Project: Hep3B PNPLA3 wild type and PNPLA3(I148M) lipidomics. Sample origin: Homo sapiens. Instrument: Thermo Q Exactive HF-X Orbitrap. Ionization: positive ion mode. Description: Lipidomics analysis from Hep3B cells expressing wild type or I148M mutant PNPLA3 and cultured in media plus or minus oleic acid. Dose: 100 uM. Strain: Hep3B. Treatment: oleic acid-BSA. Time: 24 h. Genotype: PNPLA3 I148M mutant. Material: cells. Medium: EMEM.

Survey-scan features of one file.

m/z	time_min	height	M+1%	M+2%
315.1222	1.18	9.0e5	-	-
851.3971	1.18	7.8e5	61	-
751.3083	1.19	6.2e5	-	-
337.1043	1.21	7.4e6	21	-
332.1489	1.21	2.3e6	22	-
360.1801	1.21	2.2e6	23	-
331.2489	1.21	1.2e6	-	-
353.0782	1.21	7.0e5	-	-
314.3245	1.22	1.4e6	11	-
230.1902	1.22	1.0e6	-	-
288.2895	1.24	2.4e6	18	-
343.2952	1.24	2.1e6	22	-
240.2320	1.24	7.8e5	17	-
313.3211	1.27	7.1e6	-	-
214.2529	1.30	6.4e5	19	-
376.3056	1.33	5.2e5	-	-
306.2637	1.40	4.5e6	18	2
289.2371	1.40	5.6e5	13	-
304.2997	1.41	5.3e6	25	3
230.2478	1.41	2.2e6	16	-
388.2114	1.44	5.8e6	24	4
254.2477	1.44	8.3e5	17	-
272.2582	1.44	6.8e5	-	-
433.1774	1.46	6.2e5	27	35
360.1802	1.49	3.9e6	23	4
343.1537	1.49	2.7e6	21	-
381.1096	1.49	1.1e6	-	-
387.1911	1.49	9.3e5	-	-
358.2007	1.49	5.8e5	29	-
288.2531	1.50	3.3e6	16	-
280.2633	1.55	2.9e6	20	-
298.2739	1.55	2.9e6	22	-
313.1432	1.55	7.4e5	21	-
312.2296	1.55	6.3e5	-	-
264.1745	1.55	5.5e5	26	-
267.1718	1.57	3.9e6	14	1
291.2316	1.57	6.9e5	19	-
371.3266	1.63	6.5e5	22	-
342.1674	1.66	1.4e6	26	-
378.3211	1.66	5.8e5	19	-
301.1409	1.67	5.7e6	19	2
324.2167	1.67	2.8e6	20	2
317.1148	1.67	1.6e6	15	7
579.2927	1.67	1.1e6	33	7
323.1963	1.67	6.3e5	20	-
268.2633	1.69	7.9e5	20	-
286.2738	1.69	7.3e5	20	-
468.3084	1.74	1.5e6	28	4
468.3894	1.80	9.8e5	27	5
512.4156	1.82	1.4e6	26	6
526.2929	1.82	5.7e5	29	-
544.3397	1.88	1.1e6	28	6
403.2324	1.89	6.1e5	22	-
448.2902	1.89	5.9e5	23	-
494.3240	1.91	5.4e6	26	5
332.3310	1.91	1.8e6	27	-
425.2143	1.91	9.7e5	23	-
502.2926	1.92	1.2e6	24	6
520.3397	1.92	8.6e5	30	-
358.9797	1.92	8.1e5	9	59
678.4788	2.02	5.7e5	30	8
252.2685	2.02	5.2e5	25	-
482.3241	2.10	1.8e6	25	-
316.2845	2.10	1.1e6	19	-
790.5884	2.10	6.2e5	-	-
326.3779	2.13	5.8e5	26	-
746.5619	2.18	9.4e5	43	-
330.3365	2.18	7.7e5	19	-
339.2894	2.21	2.4e6	23	2
511.3032	2.21	8.4e5	29	5
508.3399	2.24	5.2e5	30	-
302.3053	2.26	2.5e6	20	-
546.3553	2.32	5.3e5	32	8
688.5202	2.46	1.1e6	35	11
644.4940	2.48	1.5e6	-	-
482.4049	2.49	1.7e6	32	7
350.3261	2.49	1.0e6	22	-
394.3525	2.49	7.0e5	24	-
400.3418	2.51	6.6e6	24	4
600.4677	2.51	2.2e6	35	7
438.3787	2.51	1.2e6	-	-
311.2554	2.51	8.7e5	-	-
333.2996	2.51	6.0e5	18	-
556.4415	2.55	2.8e6	29	5
496.3820	2.55	7.4e5	-	-
496.3735	2.55	6.1e5	-	-
342.3364	2.55	5.2e5	30	-
518.3214	2.58	3.9e6	27	-
429.2608	2.58	1.5e6	31	-
512.4154	2.60	2.9e6	33	7
286.3101	2.60	6.5e5	21	-
246.2427	2.60	5.9e5	-	-
275.2773	2.61	6.2e5	-	-
454.2924	2.63	6.1e6	25	4
468.3891	2.63	2.9e6	26	5
584.4730	2.66	1.4e6	-	-
540.4468	2.66	1.4e6	33	-
425.2658	2.66	7.5e5	27	-
424.3628	2.67	2.4e6	23	68
525.8581	2.69	5.5e5	-	-
469.3132	2.71	2.0e6	30	-
368.3519	2.71	6.1e5	25	-
551.3808	2.72	7.5e6	26	6
380.3367	2.72	1.6e6	23	-
363.3101	2.72	1.1e6	21	-
716.5513	2.72	7.6e5	-	-
492.3891	2.72	6.4e5	-	-
567.3552	2.72	5.7e5	30	-
408.3681	2.72	5.4e5	-	-
681.3426	2.72	5.2e5	-	-
274.2739	2.73	3.1e6	-	-
544.3370	2.73	2.3e6	26	5
648.4232	2.73	9.6e5	39	-
760.5780	2.73	6.1e5	-	-
529.4357	2.75	7.6e5	-	-
336.3105	2.76	6.9e5	23	-
509.3343	2.76	6.4e5	24	-
486.3456	2.78	8.4e5	-	-
360.3621	2.80	1.0e6	30	-
672.5252	2.81	1.0e6	-	-
297.2402	2.81	5.9e5	19	-
330.3000	2.86	8.1e5	22	-
420.3319	2.88	7.6e5	23	-
650.4384	2.91	6.3e5	-	-
654.3318	2.92	1.0e6	42	8
637.3052	2.92	1.0e6	32	7
376.2632	2.97	8.5e5	32	-
480.3448	3.04	2.1e6	29	-
622.4078	3.15	7.4e5	36	-
482.3608	3.16	1.5e6	31	6
344.3158	3.18	5.4e5	23	-
510.3555	3.20	4.7e6	28	5
408.2930	3.21	2.8e6	27	3
470.2148	3.21	6.2e5	28	46
358.3678	3.29	1.1e6	25	-
508.3764	3.33	5.7e5	26	-
536.3711	3.33	5.2e5	32	-
554.1759	3.46	1.1e6	47	31
371.1012	3.46	6.7e5	28	15
716.5516	3.68	9.4e5	-	-
672.5254	3.75	1.4e6	38	9
650.4389	3.78	4.2e6	39	9
628.4993	3.79	1.9e6	36	9
428.3730	3.82	9.1e5	29	-
353.2661	3.82	8.2e5	22	-
584.4731	3.85	2.4e6	36	8
540.4468	3.93	2.7e6	34	6
352.2456	3.95	6.2e5	-	-
546.3526	3.99	7.3e6	30	6
496.4206	3.99	3.1e6	34	7
562.3264	3.99	6.6e5	32	-
676.4545	4.01	4.7e6	39	9
520.8784	4.01	5.2e5	-	-
527.8984	4.02	5.3e5	-	-
265.2524	4.04	9.0e5	20	-
374.3260	4.04	6.2e5	-	-
743.5603	4.05	2.0e6	47	12
738.6051	4.05	1.8e6	44	12
339.2891	4.05	1.5e6	21	-
357.2996	4.05	1.4e6	22	-
735.5742	4.05	1.1e6	44	9
504.3058	4.05	9.8e5	30	-
756.6152	4.05	8.3e5	42	-
761.5723	4.05	7.8e5	44	12
341.3050	4.05	7.3e5	22	-
441.2522	4.05	6.2e5	25	-
395.2555	4.05	5.8e5	23	-
550.3865	4.07	6.1e6	30	7
452.3942	4.07	1.6e6	26	-
408.3681	4.13	1.2e6	25	-
391.3413	4.13	5.7e5	26	-
508.3398	4.16	1.1e6	27	-
364.3419	4.21	5.2e5	20	-
430.3639	4.52	1.5e6	28	6
431.3844	4.52	9.4e5	24	-
228.1958	4.52	8.8e5	15	-
408.3083	4.52	7.6e5	24	-
226.1801	4.52	6.8e5	15	-
508.3763	4.74	7.6e5	33	-
466.3291	4.79	5.3e5	25	-
628.1946	4.92	1.2e6	57	38
510.3918	4.92	7.0e5	31	-
538.3867	4.95	1.2e6	30	5
430.3640	5.00	9.4e5	24	-
228.1958	5.00	9.1e5	13	-
244.1907	5.00	5.5e5	15	-
431.3844	5.00	5.2e5	27	-
746.6737	5.15	2.0e6	60	-
429.2104	5.26	6.3e5	23	-
284.2947	5.32	2.0e6	18	-
327.2269	5.47	5.8e5	22	-
723.6010	5.49	6.3e6	48	12
739.5737	5.49	1.8e6	50	16
746.6587	5.49	1.6e6	27	-
704.6324	5.49	1.0e6	22	-
288.9219	5.49	7.1e5	-	-
352.2457	5.49	6.3e5	-	-
718.6460	5.53	1.2e6	-	-
745.6565	5.56	5.0e6	-	-
746.6736	5.56	2.0e6	58	15
